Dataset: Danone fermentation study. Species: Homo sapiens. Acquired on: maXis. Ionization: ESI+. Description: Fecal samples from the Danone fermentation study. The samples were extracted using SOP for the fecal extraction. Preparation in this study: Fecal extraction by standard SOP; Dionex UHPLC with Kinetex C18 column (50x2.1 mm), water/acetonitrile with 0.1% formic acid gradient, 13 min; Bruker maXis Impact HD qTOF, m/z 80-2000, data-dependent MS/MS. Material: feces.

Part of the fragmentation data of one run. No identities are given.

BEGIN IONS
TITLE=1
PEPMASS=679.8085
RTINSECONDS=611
81.0288 5
99.0802 5
101.0966 5
117.0919 8
175.1357 5
247.8286 7
305.8757 5
337.1057 58
338.1107 12
365.1356 100
366.1376 25
447.2968 5
563.3705 5
676.4524 10
676.7919 15
677.1236 22
677.4061 35
677.4487 19
END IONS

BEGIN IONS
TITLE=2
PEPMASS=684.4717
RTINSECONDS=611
87.0444 73
117.0907 68
175.1330 89
186.1243 76
244.1684 53
247.8300 79
305.8767 95
325.2180 86
365.1365 46
366.1365 54
409.2678 46
438.2894 66
447.2946 65
467.3037 69
505.3414 63
621.4200 46
679.4588 100
682.5599 51
END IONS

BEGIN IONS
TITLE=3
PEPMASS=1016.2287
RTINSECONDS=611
87.0425 36
157.1243 14
233.1757 13
261.1688 12
447.2982 16
563.3679 12
621.4271 12
679.4735 13
737.5035 12
853.5759 13
911.6124 13
994.6922 18
995.1892 15
995.6853 21
1012.7321 26
1013.2239 13
1013.7159 20
1016.2272 100
END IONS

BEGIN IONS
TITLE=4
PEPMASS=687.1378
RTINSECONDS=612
81.0326 3
87.0429 3
117.0915 4
157.1244 2
186.1242 3
215.1494 2
233.1739 2
244.1655 2
267.1777 3
305.8709 2
679.4618 3
680.4689 2
684.4712 4
684.8150 3
685.1491 6
685.4387 8
685.4799 10
687.1372 100
END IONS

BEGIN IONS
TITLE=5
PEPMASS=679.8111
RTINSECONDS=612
87.0450 8
101.0947 6
117.0898 7
175.1306 6
247.8333 7
305.8708 6
337.1062 48
338.1079 12
365.1362 100
366.1402 26
409.2723 6
447.2956 7
612.9105 6
641.4453 5
676.7878 11
677.1227 16
677.4078 28
677.7950 7
END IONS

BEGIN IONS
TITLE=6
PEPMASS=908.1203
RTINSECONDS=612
99.0814 6
157.1227 5
289.1958 4
307.2711 5
627.4923 4
701.4751 5
720.4560 5
739.5625 8
884.6298 6
886.1201 5
903.6981 5
904.6089 7
904.9478 8
905.1367 24
905.5691 4
905.6479 26
906.1451 11
908.1196 100
END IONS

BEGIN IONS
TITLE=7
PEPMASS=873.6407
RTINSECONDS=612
235.1584 4
593.2608 5
690.6266 5
692.6398 5
804.7145 5
858.4039 5
869.6288 5
869.6552 5
870.1035 7
870.5941 10
870.6723 8
870.7256 6
871.1268 5
871.5715 6
871.6303 24
871.8442 4
872.1185 5
873.6396 100
END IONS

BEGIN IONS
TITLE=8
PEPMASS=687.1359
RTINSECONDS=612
87.0437 3
117.0901 5
186.1223 3
233.1734 2
305.8727 3
325.2198 2
389.2534 3
447.2949 3
467.3091 3
496.3388 3
505.3340 3
679.4619 3
684.4767 3
684.8004 4
685.1494 7
685.4379 10
685.4813 10
687.1362 100
END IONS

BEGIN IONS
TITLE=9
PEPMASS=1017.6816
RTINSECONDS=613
87.0439 6
99.0794 5
229.1431 4
313.1992 3
563.3785 4
564.3676 3
621.4182 3
737.4972 5
795.5419 7
853.6058 3
994.6821 5
995.1760 6
995.6828 7
1013.7477 5
1014.7440 4
1015.2115 13
1015.7020 25
1017.6818 100
END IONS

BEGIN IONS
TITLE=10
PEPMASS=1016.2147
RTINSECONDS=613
87.0439 55
117.0919 25
233.1789 20
389.2514 20
487.3196 13
563.3774 14
621.4236 14
679.4527 24
679.5256 23
737.4913 22
795.5384 22
853.5726 21
854.5895 16
995.1681 26
995.6773 21
1012.7194 19
1013.7320 22
1016.2187 100
END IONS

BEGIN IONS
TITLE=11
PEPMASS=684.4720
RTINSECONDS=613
81.0320 88
87.0439 100
99.0784 55
117.0908 61
157.1227 60
186.1250 74
233.1771 47
247.8286 67
306.2069 46
325.2170 49
389.2521 82
438.2889 70
467.3053 56
505.3351 71
563.3700 53
621.4152 54
677.4477 49
679.4504 55
END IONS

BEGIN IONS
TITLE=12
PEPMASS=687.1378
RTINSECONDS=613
87.0441 3
117.0906 3
186.1235 3
215.1476 3
233.1738 2
247.8313 3
267.1792 3
305.8784 2
325.2242 2
447.2991 2
467.3110 2
679.4577 2
684.4756 3
684.8019 3
685.1495 6
685.4359 6
685.4786 5
687.1379 100
END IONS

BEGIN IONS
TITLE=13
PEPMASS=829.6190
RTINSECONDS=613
157.1246 2
166.0970 1
307.2634 3
342.9239 2
439.7885 1
483.3350 1
549.3816 1
559.3557 2
701.5085 2
802.8664 3
825.5963 2
825.6662 3
826.5474 3
826.6743 3
827.1422 1
827.5486 1
827.6256 2
829.6187 100
END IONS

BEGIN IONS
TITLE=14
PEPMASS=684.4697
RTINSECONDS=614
81.0312 44
87.0424 44
101.0945 47
117.0915 100
175.1343 63
203.1280 41
215.1452 40
233.1753 48
247.8313 45
267.1758 69
305.8697 72
389.2510 48
438.2888 75
447.2937 60
505.3331 71
621.4159 54
679.4616 84
684.4610 48
END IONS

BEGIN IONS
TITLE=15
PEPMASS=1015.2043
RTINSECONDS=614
87.0440 27
99.0801 29
175.1355 17
203.1239 17
244.1672 15
563.3688 17
679.4700 21
737.5026 19
738.4986 23
795.5435 21
853.6025 33
931.1238 19
969.6689 19
994.6761 29
995.1725 26
996.1833 18
1012.7361 15
1015.2083 100
END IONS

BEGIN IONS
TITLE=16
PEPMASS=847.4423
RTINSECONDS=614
87.0421 6
563.4149 9
565.4213 15
679.4608 13
679.5290 100
680.5302 48
681.5323 10
775.4427 7
805.5252 10
821.0648 12
823.4536 6
843.5589 27
844.0637 38
844.5813 46
844.6870 7
845.0786 19
845.6002 12
845.6339 12
END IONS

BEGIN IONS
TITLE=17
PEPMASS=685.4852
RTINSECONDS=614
81.0304 44
117.0917 100
175.1320 64
233.1778 49
247.8282 93
267.1780 57
325.2199 50
389.2514 50
409.2659 68
438.2928 48
447.2908 79
467.3092 58
496.3365 45
505.3362 65
563.3787 56
621.4175 59
679.4597 71
680.4706 52
END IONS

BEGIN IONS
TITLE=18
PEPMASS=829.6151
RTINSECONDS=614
166.0979 6
289.9109 4
307.2620 2
354.2321 2
549.4255 2
686.7927 2
701.5269 2
759.3817 2
759.6230 1
802.5201 2
803.5791 2
825.6326 2
825.6758 2
826.5781 2
826.6671 4
827.5955 3
827.6613 5
829.6193 100
END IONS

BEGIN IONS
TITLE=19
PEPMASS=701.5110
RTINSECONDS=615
327.2515 7
328.2225 8
361.2155 8
361.2455 9
365.1388 14
387.2375 11
419.2534 41
677.4829 7
697.5445 11
698.1359 13
698.4529 45
698.5466 18
698.9521 36
699.4655 56
699.5649 17
699.8217 10
699.9908 28
701.5070 100
END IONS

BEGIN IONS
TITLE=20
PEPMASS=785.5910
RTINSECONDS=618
123.0915 5
124.0877 43
125.0746 5
157.1180 3
187.0395 8
188.0413 3
445.2419 3
782.5418 4
782.6392 3
782.8793 4
783.0400 4
783.1974 5
783.5421 11
783.6494 3
783.7384 2
783.8719 7
784.0486 3
785.5927 100
END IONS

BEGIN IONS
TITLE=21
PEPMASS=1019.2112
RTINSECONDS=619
87.0435 1
117.0900 1
175.1301 1
563.3762 2
679.4654 2
737.5051 2
795.5471 2
853.5914 1
854.5922 1
911.6264 1
995.1853 2
1015.2110 3
1015.7143 5
1016.2274 15
1016.7336 13
1017.2354 10
1017.6848 21
1019.2106 100
END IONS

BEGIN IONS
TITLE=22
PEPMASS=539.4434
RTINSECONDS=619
90.9613 4
158.9649 5
227.1423 8
230.9615 5
281.2931 16
282.2817 18
283.2663 4
284.2870 5
299.3060 5
334.8526 5
337.0851 4
337.1106 8
371.8459 5
373.2234 4
536.5749 5
537.2471 9
537.5206 10
539.4420 100
END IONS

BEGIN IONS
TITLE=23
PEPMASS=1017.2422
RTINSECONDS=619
87.0444 32
99.0793 22
389.2569 23
447.2902 26
563.3774 32
621.4090 27
679.4594 31
737.5158 35
795.5453 35
853.5917 31
911.6291 26
969.6683 27
994.6814 22
1013.2269 20
1014.2630 24
1015.2094 47
1015.7043 79
1017.2410 100
END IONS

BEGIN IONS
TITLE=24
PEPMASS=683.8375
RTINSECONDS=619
81.0312 56
117.0905 100
175.1316 57
247.8289 71
305.8708 65
380.2483 51
389.2511 61
409.2671 65
438.2874 61
447.2925 91
467.3091 71
495.2623 51
505.3346 70
551.3280 68
563.3745 63
621.4159 70
663.4550 68
679.4669 98
END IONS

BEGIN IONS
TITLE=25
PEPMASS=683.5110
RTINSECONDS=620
81.0312 52
117.0905 100
175.1332 55
215.1497 47
267.1759 52
325.2200 50
365.1371 63
366.1427 48
380.2484 62
389.2516 53
409.2685 53
447.2932 70
467.3042 66
505.3401 63
563.3716 59
621.4147 71
663.4506 54
679.4655 98
END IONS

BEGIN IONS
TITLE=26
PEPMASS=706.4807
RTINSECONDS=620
81.0327 6
87.0416 8
186.1244 8
365.1368 100
366.1383 19
367.1531 5
422.7545 6
686.8094 57
687.1357 31
687.4758 29
687.8038 17
703.4614 6
703.5280 9
703.8247 13
704.5069 9
704.8207 6
704.9735 16
706.4841 55
END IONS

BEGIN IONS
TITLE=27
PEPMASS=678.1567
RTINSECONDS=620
81.0306 12
99.0810 11
117.0904 15
247.8323 16
273.1857 14
337.1064 47
338.1109 11
365.1360 100
366.1414 19
389.2521 11
409.2600 10
438.2823 13
467.3124 11
495.2674 17
551.3235 15
607.3989 11
663.4536 27
675.4528 12
END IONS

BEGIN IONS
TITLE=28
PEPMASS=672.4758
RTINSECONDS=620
87.0461 22
99.0795 13
108.0851 26
117.0903 27
137.1091 15
186.1248 21
244.1700 35
291.2129 24
387.2566 25
447.3183 16
621.4210 15
668.7936 16
669.4315 100
669.4883 25
669.5405 25
669.9357 52
670.4506 90
670.9437 33
END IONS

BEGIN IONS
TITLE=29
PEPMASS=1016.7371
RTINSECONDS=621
87.0452 17
117.0906 29
389.2560 15
447.2955 30
563.3828 40
621.4168 20
679.4572 22
737.5096 33
795.5522 25
796.5344 18
853.5901 41
911.6226 21
912.6368 25
995.1821 18
995.6851 21
1014.2621 24
1015.2074 48
1016.7296 100
END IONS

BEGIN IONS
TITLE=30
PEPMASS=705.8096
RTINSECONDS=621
81.0298 8
87.0440 7
117.0903 11
364.2418 8
365.1333 100
366.1398 13
371.2392 7
438.2879 7
652.9688 7
686.7913 30
687.1432 31
687.4636 13
687.7986 6
703.5292 7
703.8316 8
704.1595 9
704.1983 8
705.8117 82
END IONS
